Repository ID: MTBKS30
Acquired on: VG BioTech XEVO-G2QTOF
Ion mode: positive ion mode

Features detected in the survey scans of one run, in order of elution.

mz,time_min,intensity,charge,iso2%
200.995,12.75,1.9e2,-,-
233.077,12.76,2.4e2,-,-
147.075,12.78,3.2e2,-,-
109.022,12.78,2.7e2,-,-
98.512,12.78,1.5e2,-,-
109.521,12.82,3.6e2,-,-
144.985,12.82,2.4e2,-,-
153.958,12.83,3.3e2,-,-
99.512,12.83,2.7e2,-,-
130.010,12.84,2.1e2,-,-
163.042,12.84,1.6e2,-,-
151.984,12.84,1.2e2,-,-
117.959,12.85,1.9e2,-,-
137.963,12.86,2.6e2,-,-
180.004,12.86,1.8e2,-,-
167.016,12.86,1.5e2,-,-
199.987,12.86,1.5e2,-,-
184.958,12.86,1.2e2,-,-
130.047,12.87,1.7e2,-,-
188.981,12.87,1.5e2,-,-
169.977,12.87,3.3e2,-,-
196.992,12.87,1.7e2,1,-
190.955,12.87,1.7e2,-,-
110.520,12.88,3.2e2,-,-
282.908,12.88,2.2e2,-,-
127.970,12.88,1.9e2,-,-
158.002,12.89,3.1e2,-,-
183.962,12.89,2.2e2,-,-
137.966,12.89,1.9e2,-,-
152.996,12.89,1.2e2,-,-
169.980,12.89,3.4e2,-,-
140.951,12.89,3.1e2,-,-
176.954,12.90,2.2e2,-,-
183.965,12.90,2.0e2,-,-
166.987,12.90,1.6e2,-,-
242.982,12.90,1.4e2,-,-
184.964,12.90,1.3e2,-,-
250.918,12.90,1.3e2,-,-
124.955,12.90,1.3e2,-,-
258.911,12.90,2.9e2,-,-
201.978,12.90,1.9e2,-,-
161.982,12.90,1.4e2,-,-
140.956,12.90,1.3e2,-,-
160.982,12.91,2.8e2,-,-
313.811,12.91,1.8e2,-,-
125.963,12.91,1.7e2,-,-
354.829,12.91,1.5e2,-,-
114.017,12.91,1.1e2,-,-
258.887,12.92,2.5e2,-,-
213.887,12.92,1.7e2,-,-
256.922,12.92,3.0e2,-,-
188.958,12.92,1.5e2,-,-
339.814,12.92,1.9e2,-,-
353.834,12.93,1.8e2,-,-
151.982,12.93,1.5e2,-,-
196.997,12.93,1.1e2,-,-
143.042,12.93,2.0e2,-,-
91.505,12.93,1.7e2,-,-
186.987,12.96,2.0e2,-,-
153.957,12.96,1.6e2,-,-
239.885,12.96,1.5e2,-,-
223.984,12.97,3.2e2,-,-
188.955,12.97,1.6e2,-,-
147.928,12.97,1.4e2,-,-
138.992,12.97,1.2e2,-,-
114.016,12.98,1.7e2,-,-
242.984,12.98,1.5e2,-,-
139.964,12.98,1.5e2,-,-
223.992,12.99,2.8e2,-,-
109.022,12.99,2.5e2,-,-
88.508,12.99,1.8e2,-,-
137.985,12.99,1.4e2,-,-
153.007,12.99,1.2e2,-,-
181.980,13.00,2.7e2,-,-
152.995,13.00,1.7e2,-,-
158.990,13.00,1.3e2,-,-
90.008,13.01,2.4e2,-,-
180.985,13.01,2.4e2,-,-
147.969,13.01,1.9e2,-,-
155.989,13.01,1.6e2,-,-
137.991,13.03,1.3e2,-,-
127.972,13.03,1.2e2,-,-
193.929,13.03,1.2e2,-,-
154.966,13.04,3.7e2,-,-
98.511,13.04,3.1e2,-,-
180.989,13.05,2.3e2,-,-
111.983,13.05,2.2e2,-,-
200.992,13.05,1.8e2,-,-
242.893,13.05,1.2e2,-,-
186.982,13.06,2.5e2,-,-
147.973,13.06,1.2e2,-,-
111.968,13.06,1.1e2,-,-
126.953,13.10,1.5e2,-,-
149.933,13.10,1.4e2,-,-
303.884,13.11,1.7e2,-,-
90.509,13.11,1.5e2,-,-
149.988,13.12,2.7e2,-,-
186.980,13.13,3.5e2,1,20
184.963,13.13,1.4e2,-,-
183.988,13.14,2.8e2,-,-
96.962,13.14,2.0e2,-,-
172.977,13.14,1.9e2,-,-
242.427,13.14,1.2e2,-,-
155.995,13.14,1.2e2,-,-
145.928,13.15,1.4e2,-,-
183.985,13.16,3.4e2,-,-
195.995,13.17,2.2e2,-,-
142.961,13.18,3.2e2,-,-
169.965,13.18,2.6e2,-,-
223.990,13.18,1.7e2,-,-
200.970,13.18,1.4e2,-,-
96.959,13.19,3.0e2,-,-
112.954,13.19,1.9e2,-,-
139.965,13.22,3.7e2,-,-
219.927,13.22,1.8e2,-,-
138.478,13.22,1.6e2,-,-
145.956,13.22,1.5e2,-,-
131.968,13.22,1.5e2,-,-
187.957,13.22,1.5e2,-,-
137.986,13.22,1.2e2,-,-
140.951,13.22,1.1e2,-,-
97.971,13.24,2.3e2,-,-
117.932,13.24,1.8e2,-,-
236.937,13.24,1.6e2,-,-
111.522,13.24,1.2e2,-,-
258.886,13.27,2.8e2,-,-
126.972,13.27,1.3e2,-,-
156.969,13.28,3.0e2,-,-
163.939,13.28,1.7e2,-,-
111.968,13.28,1.2e2,-,-
184.958,13.29,1.6e2,-,-
174.954,13.29,1.2e2,-,-
275.888,13.30,1.7e2,-,-
275.892,13.31,1.3e2,-,-
131.930,13.32,1.3e2,-,-
142.956,13.32,2.2e2,-,-
184.981,13.33,2.1e2,-,-
111.983,13.33,1.3e2,-,-
96.963,13.36,2.4e2,-,-
303.885,13.36,1.6e2,-,-
241.887,13.36,1.3e2,-,-
137.963,13.37,1.2e2,-,-
275.896,13.38,1.4e2,-,-
114.966,13.38,1.3e2,-,-
145.934,13.38,1.2e2,-,-
169.964,13.38,1.1e2,-,-
98.511,13.38,1.1e2,-,-
117.932,13.39,1.8e2,-,-
184.963,13.39,1.5e2,-,-
275.887,13.40,1.9e2,-,-
202.946,13.40,1.5e2,-,-
276.895,13.41,1.2e2,-,-
97.968,13.41,3.4e2,-,-
154.992,13.42,3.1e2,-,-
111.021,13.42,1.9e2,-,-
107.946,13.42,1.1e2,-,-
161.970,13.43,1.6e2,-,-
96.960,13.44,2.6e2,-,-
156.963,13.44,1.8e2,-,-
202.948,13.45,2.1e2,-,-
126.969,13.45,1.2e2,-,-
193.924,13.45,1.6e2,-,-
154.965,13.46,2.4e2,-,-
258.882,13.46,2.1e2,-,-
180.992,13.50,1.2e2,-,-
97.969,13.51,3.5e2,-,-
186.977,13.52,1.3e2,-,-
136.952,13.54,1.9e2,-,-
172.977,13.54,1.5e2,-,-
140.994,13.54,1.4e2,-,-
145.954,13.55,1.9e2,-,-
183.987,13.56,1.8e2,-,-
202.957,13.56,1.2e2,-,-
128.971,13.56,1.1e2,-,-
161.967,13.57,1.7e2,-,-
154.968,13.58,2.5e2,-,-
136.955,13.58,1.9e2,-,-
172.956,13.58,1.2e2,-,-
169.973,13.59,2.6e2,-,-
89.939,13.59,1.4e2,-,-
145.927,13.60,3.0e2,-,-
146.936,13.60,2.1e2,-,-
258.887,13.60,1.9e2,-,-
111.020,13.60,1.2e2,-,-
280.867,13.60,1.2e2,-,-
161.946,13.60,1.1e2,-,-
187.963,13.61,1.9e2,-,-
145.952,13.61,1.6e2,-,-
117.933,13.61,2.6e2,-,-
126.955,13.64,1.2e2,-,-
145.924,13.65,1.4e2,-,-
100.933,13.66,1.2e2,-,-
145.931,13.66,2.4e2,-,-
172.955,13.66,1.6e2,-,-
263.867,13.67,2.0e2,-,-
154.990,13.67,2.9e2,-,-
183.993,13.68,1.5e2,-,-
147.930,13.68,1.2e2,-,-
187.960,13.69,3.0e2,-,-
263.865,13.69,1.1e2,-,-
156.963,13.70,1.8e2,-,-
258.891,13.71,1.6e2,-,-
107.948,13.72,2.2e2,-,-
161.970,13.72,1.9e2,-,-
163.968,13.72,1.1e2,-,-
172.975,13.73,1.1e2,-,-
154.965,13.73,1.7e2,-,-
241.888,13.74,1.2e2,-,-
241.880,13.75,1.6e2,-,-
169.974,13.79,1.4e2,-,-
117.934,13.80,3.0e2,-,-
156.966,13.80,2.4e2,-,-
145.954,13.80,2.3e2,-,-
136.955,13.81,2.7e2,-,-
107.949,13.81,1.8e2,-,-
182.964,13.82,2.3e2,-,-
186.979,13.82,1.8e2,-,-
235.872,13.82,1.6e2,-,-
146.943,13.82,1.2e2,-,-
184.986,13.82,3.3e2,-,-
154.989,13.83,1.9e2,-,-
116.948,13.83,1.3e2,-,-
161.967,13.84,1.7e2,-,-
172.979,13.84,1.3e2,-,-
140.967,13.84,1.2e2,-,-
183.959,13.85,1.6e2,-,-
246.861,13.86,1.2e2,-,-
117.931,13.87,2.5e2,-,-
186.979,13.88,1.6e2,-,-
258.887,13.88,2.3e2,-,-
97.966,13.88,2.1e2,-,-
156.965,13.88,1.9e2,-,-
117.937,13.88,1.7e2,-,-
161.972,13.89,1.4e2,-,-
97.969,13.89,2.9e2,-,-
187.964,13.91,2.5e2,-,-
186.974,13.91,1.3e2,-,-
154.969,13.91,1.4e2,-,-
258.892,13.92,1.8e2,-,-
114.965,13.95,1.2e2,-,-
154.965,13.95,1.6e2,-,-
172.979,13.96,1.5e2,-,-
96.962,13.96,1.2e2,-,-
258.886,13.96,1.5e2,-,-
131.972,13.96,1.3e2,-,-
100.928,13.96,1.1e2,-,-
145.955,13.97,2.2e2,-,-
163.963,13.98,1.2e2,-,-
187.961,13.98,2.3e2,-,-
161.967,13.98,1.4e2,-,-
246.865,13.98,1.4e2,-,-
164.948,13.99,3.2e2,-,-
183.987,13.99,1.5e2,-,-
172.975,13.99,1.1e2,-,-
156.969,13.99,2.0e2,-,-
154.968,14.00,1.3e2,-,-
303.882,14.00,1.1e2,-,-
96.962,14.00,1.5e2,-,-
235.869,14.01,1.5e2,-,-
156.965,14.02,1.8e2,-,-
139.962,14.04,2.4e2,-,-
107.950,14.04,2.0e2,-,-
146.933,14.04,2.6e2,-,-
258.887,14.04,1.6e2,-,-
131.931,14.04,1.2e2,-,-
171.993,14.05,1.6e2,-,-
100.931,14.05,1.2e2,-,-
241.883,14.06,1.7e2,-,-
149.932,14.06,1.3e2,-,-
182.962,14.06,2.6e2,-,-
186.984,14.07,1.2e2,-,-
107.954,14.10,1.2e2,-,-
172.958,14.10,1.1e2,-,-
117.935,14.10,3.5e2,-,-
96.959,14.11,1.8e2,-,-
100.930,14.11,1.4e2,-,-
187.964,14.12,2.5e2,-,-
160.972,14.13,1.3e2,-,-
145.928,14.13,3.3e2,-,-
186.980,14.13,1.3e2,-,-
184.959,14.13,1.2e2,-,-
184.985,14.14,2.9e2,-,-
97.971,14.14,1.3e2,-,-
164.945,14.15,1.7e2,-,-
145.958,14.15,1.3e2,-,-
145.929,14.16,2.9e2,-,-
96.961,14.16,1.9e2,-,-
154.969,14.16,1.5e2,-,-
187.970,14.16,1.4e2,-,-
169.979,14.16,1.4e2,-,-
147.932,14.16,1.3e2,-,-
143.955,14.18,2.0e2,-,-
169.975,14.18,1.4e2,-,-
263.861,14.18,1.1e2,-,-
164.943,14.19,1.3e2,-,-
97.970,14.19,1.3e2,-,-
145.950,14.19,1.5e2,-,-
131.968,14.19,1.3e2,-,-
182.960,14.20,1.9e2,-,-
142.959,14.20,3.3e2,-,-
186.986,14.20,1.3e2,-,-
131.930,14.20,1.2e2,-,-
161.970,14.21,1.9e2,-,-
241.885,14.22,2.0e2,1,-
187.964,14.22,1.8e2,-,-
145.955,14.23,2.0e2,-,-
107.950,14.26,2.6e2,-,-
143.955,14.27,1.9e2,-,-
156.967,14.28,2.2e2,-,-
146.937,14.29,2.3e2,-,-
164.949,14.29,2.0e2,-,-
128.969,14.29,1.7e2,-,-
241.888,14.29,1.4e2,-,-
184.964,14.29,1.2e2,-,-
154.970,14.29,1.2e2,-,-
142.957,14.30,2.2e2,-,-
163.936,14.30,3.3e2,-,-
97.965,14.30,1.7e2,-,-
137.968,14.30,1.2e2,-,-
125.963,14.31,1.5e2,-,-
258.886,14.31,2.2e2,-,-
169.980,14.32,1.3e2,-,-
156.964,14.33,2.0e2,-,-
154.991,14.33,1.2e2,-,-
136.952,14.34,2.8e2,-,-
139.959,14.34,2.2e2,-,-
96.959,14.34,1.7e2,-,-
184.986,14.35,2.7e2,-,-
169.976,14.35,1.9e2,-,-
171.992,14.35,1.8e2,-,-
187.960,14.35,1.4e2,-,-
107.953,14.38,2.3e2,-,-
133.951,14.38,1.4e2,-,-
303.889,14.38,1.3e2,-,-
146.941,14.38,1.2e2,-,-
140.994,14.41,1.1e2,-,-
171.996,14.42,1.7e2,-,-
137.961,14.42,1.2e2,-,-
113.960,14.44,3.2e2,-,-
171.992,14.45,2.7e2,-,-
187.960,14.45,1.3e2,-,-
169.978,14.45,1.2e2,-,-
131.970,14.45,1.2e2,-,-
117.932,14.46,1.7e2,-,-
97.972,14.46,1.3e2,-,-
202.953,14.47,1.4e2,-,-
154.967,14.47,1.2e2,-,-
156.965,14.48,1.7e2,-,-
275.890,14.48,1.3e2,-,-
187.955,14.48,1.2e2,-,-
96.961,14.50,2.0e2,-,-
156.962,14.50,1.4e2,-,-
164.949,14.50,1.3e2,-,-
117.934,14.51,3.0e2,-,-
184.982,14.52,2.5e2,-,-
182.960,14.53,1.2e2,-,-
186.986,14.53,1.6e2,-,-
241.886,14.53,1.5e2,-,-
140.995,14.56,1.2e2,-,-
263.864,14.56,1.1e2,-,-
96.960,14.56,1.8e2,-,-
159.969,14.57,3.5e2,-,-
117.937,14.57,2.5e2,-,-
136.949,14.57,1.7e2,-,-
147.931,14.57,1.3e2,-,-
142.960,14.58,3.1e2,-,-
186.980,14.58,1.9e2,-,-
97.971,14.58,1.5e2,-,-
171.996,14.59,1.8e2,-,-
187.960,14.59,1.5e2,-,-
145.955,14.60,2.1e2,-,-
154.991,14.60,1.5e2,-,-
107.950,14.61,3.5e2,-,-
156.964,14.61,2.6e2,-,-
139.962,14.61,2.2e2,-,-
161.970,14.61,1.7e2,-,-
139.966,14.63,3.1e2,-,-
154.994,14.63,1.1e2,-,-
145.952,14.63,1.6e2,-,-
241.883,14.64,1.5e2,-,-
163.944,14.65,3.6e2,-,-
258.887,14.65,1.5e2,-,-
142.955,14.65,1.5e2,-,-
187.964,14.66,1.7e2,-,-
164.945,14.66,1.2e2,-,-
184.982,14.68,2.1e2,-,-
96.960,14.68,1.6e2,-,-
186.984,14.68,1.6e2,-,-
142.964,14.68,1.5e2,-,-
97.969,14.71,2.7e2,-,-
146.937,14.71,2.2e2,-,-
263.867,14.72,1.2e2,-,-
223.069,14.72,1.1e2,-,-
241.883,14.72,1.8e2,-,-
187.959,14.72,1.6e2,-,-
184.990,14.72,1.4e2,-,-
128.972,14.73,1.2e2,-,-
171.995,14.74,2.6e2,-,-
97.965,14.74,1.9e2,-,-
223.063,14.74,1.3e2,-,-
